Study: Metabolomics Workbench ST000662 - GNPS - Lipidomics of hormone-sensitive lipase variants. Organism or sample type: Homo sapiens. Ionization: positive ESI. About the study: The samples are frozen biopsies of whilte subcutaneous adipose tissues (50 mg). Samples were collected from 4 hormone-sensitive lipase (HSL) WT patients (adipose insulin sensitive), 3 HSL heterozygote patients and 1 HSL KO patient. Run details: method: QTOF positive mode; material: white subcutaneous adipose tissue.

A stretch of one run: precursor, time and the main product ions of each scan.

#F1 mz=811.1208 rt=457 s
[558.1690, 23]
[616.1768, 193]
[617.1805, 1000]
[626.5835, 51]
[627.5872, 43]
[628.5933, 50]
[750.5772, 48]
[751.5809, 63]
[752.5838, 101]

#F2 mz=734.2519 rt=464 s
[184.0732, 35]
[435.3106, 24]
[437.3290, 41]
[461.3286, 21]
[575.5051, 160]
[601.5220, 58]
[616.1767, 1000]
[674.2281, 187]
[717.5684, 39]
[734.2493, 72]

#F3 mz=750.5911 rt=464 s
[141.0565, 9]
[184.0726, 12]
[239.2379, 8]
[263.2388, 13]
[313.2732, 11]
[361.2720, 10]
[451.3037, 25]
[451.3410, 43]
[453.3206, 95]
[453.3531, 36]
[459.3512, 9]
[465.3581, 18]
[476.3416, 15]
[477.3213, 194]
[479.3368, 20]
[479.3716, 36]
[491.3747, 18]
[505.3873, 9]
[523.4738, 6]
[533.4211, 13]
[547.4739, 9]
[549.4843, 50]
[561.4905, 26]
[575.5037, 263]
[577.5272, 6]
[589.5101, 9]
[607.5576, 13]
[608.5674, 8]
[609.5281, 6]
[609.5715, 61]
[616.1742, 30]
[715.5481, 12]
[715.5915, 16]
[733.5931, 36]
[748.2540, 12]
[750.5949, 1000]

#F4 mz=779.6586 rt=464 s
[59.0642, 117]
[265.2548, 32]
[337.2710, 37]
[338.2849, 33]
[361.2732, 49]
[420.3244, 36]
[474.3331, 56]
[479.3382, 79]
[479.3742, 104]
[480.3380, 125]
[480.3734, 110]
[481.3512, 59]
[481.3893, 83]
[482.3528, 66]
[482.3852, 87]
[505.3505, 159]
[506.3571, 216]
[507.3682, 38]
[508.3716, 44]
[523.4180, 35]
[576.5039, 76]
[577.5211, 272]
[578.5225, 1000]
[592.5104, 38]
[601.5117, 62]
[602.5252, 168]
[604.5394, 101]
[638.5826, 37]
[726.6110, 35]
[735.5265, 54]
[736.5305, 112]
[744.6205, 560]
[758.0792, 33]
[761.6407, 33]
[762.6271, 75]
[762.6482, 38]

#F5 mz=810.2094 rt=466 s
[557.1639, 27]
[616.1784, 1000]
[751.5816, 30]
[792.6721, 29]
[810.2071, 928]

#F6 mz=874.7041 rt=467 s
[59.0642, 9]
[184.0730, 17]
[275.2012, 9]
[529.3900, 10]
[545.4572, 33]
[547.4731, 42]
[549.4882, 9]
[550.4921, 9]
[557.4170, 16]
[559.4387, 30]
[561.4521, 13]
[575.3937, 8]
[575.5019, 70]
[577.5172, 78]
[585.4529, 20]
[601.4143, 9]
[601.5194, 59]
[603.5342, 15]
[611.4681, 36]
[613.4842, 23]
[631.4905, 9]
[652.5986, 61]
[715.5513, 22]
[717.5645, 15]
[757.5997, 9]
[776.5911, 49]
[815.5945, 21]
[816.6473, 28]
[816.6909, 18]
[821.6673, 43]
[835.6679, 25]
[839.6790, 101]
[856.6823, 37]
[857.6772, 11]
[857.7671, 11]
[874.7004, 1000]

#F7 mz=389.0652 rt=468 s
[116.9687, 326]
[134.9789, 52]
[152.9897, 26]
[195.0364, 1000]
[371.0546, 178]
[389.0645, 66]

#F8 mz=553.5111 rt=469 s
[57.0735, 6]
[69.0700, 6]
[71.0886, 8]
[81.0745, 6]
[83.0874, 8]
[85.1026, 8]
[95.0858, 6]
[97.1026, 6]
[109.1020, 7]
[111.1170, 6]
[123.1165, 6]
[125.1330, 6]
[211.2038, 7]
[239.2338, 11]
[264.2669, 8]
[265.2734, 6]
[268.3006, 9]
[269.3063, 6]
[285.2435, 200]
[311.2607, 23]
[313.2740, 12]
[314.2906, 6]
[535.5104, 252]
[535.5620, 9]
[551.7994, 6]
[553.5114, 1000]

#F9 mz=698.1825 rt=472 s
[397.2981, 46]
[399.2988, 21]
[424.3141, 27]
[425.3249, 436]
[453.3563, 23]
[498.1541, 23]
[521.1395, 123]
[551.5042, 395]
[577.5194, 34]
[578.5331, 33]
[579.1457, 24]
[579.5233, 95]
[594.1670, 199]
[638.1578, 1000]
[656.1705, 131]
[698.1794, 410]

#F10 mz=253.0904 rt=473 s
[59.0644, 510]
[88.9378, 29]
[114.9534, 38]
[116.9686, 907]
[134.9783, 71]
[152.9892, 30]
[195.0363, 1000]
[253.0899, 90]

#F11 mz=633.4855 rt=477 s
[264.2696, 21]
[265.2726, 25]
[282.2784, 6]
[321.2099, 13]
[482.1242, 6]
[497.1420, 15]
[498.1506, 100]
[511.1570, 5]
[527.1570, 7]
[542.1421, 8]
[555.1454, 32]
[556.1569, 28]
[557.1624, 16]
[558.1469, 8]
[560.1497, 35]
[571.1797, 114]
[572.1846, 7]
[573.1545, 21]
[574.1674, 12]
[605.1816, 7]
[615.1702, 37]
[615.5046, 6]
[615.5370, 14]
[615.6091, 18]
[616.1764, 116]
[616.5434, 9]
[616.5696, 6]
[617.1771, 11]
[618.1595, 13]
[631.4489, 6]
[631.4894, 10]
[633.4868, 1000]

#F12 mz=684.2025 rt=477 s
[73.0489, 12]
[147.0657, 25]
[207.0321, 39]
[221.0844, 79]
[266.9988, 36]
[281.0512, 55]
[295.1024, 22]
[324.9867, 9]
[341.0182, 263]
[355.0703, 191]
[359.0298, 16]
[400.9845, 35]
[415.0373, 10]
[429.0891, 419]
[445.1196, 11]
[475.0041, 14]
[489.0552, 16]
[682.0428, 13]
[684.2026, 1000]
